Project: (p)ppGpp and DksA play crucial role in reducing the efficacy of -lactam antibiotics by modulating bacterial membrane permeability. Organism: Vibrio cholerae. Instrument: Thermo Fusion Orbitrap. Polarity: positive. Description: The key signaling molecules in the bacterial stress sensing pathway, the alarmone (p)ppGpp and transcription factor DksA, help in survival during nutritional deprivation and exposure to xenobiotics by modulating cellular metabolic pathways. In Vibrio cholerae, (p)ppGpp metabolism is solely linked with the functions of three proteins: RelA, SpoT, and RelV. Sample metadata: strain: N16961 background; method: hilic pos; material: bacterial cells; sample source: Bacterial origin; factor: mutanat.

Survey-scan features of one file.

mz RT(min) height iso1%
139.9148 9.91 5.6e3 -
310.7639 9.94 1.3e4 -
83.0605 9.94 7.7e3 -
684.5654 9.94 5.8e3 -
582.6120 9.94 4.9e3 -
474.6030 9.94 4.4e3 -
318.8427 9.94 4.3e3 -
560.5829 9.94 4.1e3 -
434.3126 9.96 5.1e3 -
250.8079 9.99 1.4e4 -
263.2489 9.99 5.5e3 -
144.1496 9.99 5.4e3 -
218.0336 9.99 4.5e3 -
114.0663 9.99 4.1e3 -
86.0966 10.02 4.7e3 -
115.0503 10.02 4.3e3 -
421.3223 10.02 4.2e3 -
116.0529 10.05 5.8e3 -
199.1805 10.08 2.7e4 -
351.3300 10.08 5.6e3 -
532.5617 10.08 4.4e3 -
315.2122 10.11 4.6e3 -
408.6260 10.11 4.6e3 -
290.8004 10.14 1.5e4 -
360.7170 10.14 5.9e3 -
584.6092 10.14 5.5e3 -
520.6294 10.14 5.2e3 -
456.6317 10.14 4.4e3 -
558.5854 10.17 6.7e3 -
328.7356 10.17 5.2e3 -
380.6724 10.17 4.2e3 -
191.1278 10.17 4.1e3 -
544.6559 10.20 4.3e3 -
372.7462 10.23 8.6e3 -
562.6273 10.23 5.3e3 -
358.7121 10.23 4.3e3 -
188.1758 10.26 1.5e4 -
352.7618 10.26 7.0e3 -
269.2112 10.26 6.2e3 -
388.7201 10.26 5.4e3 -
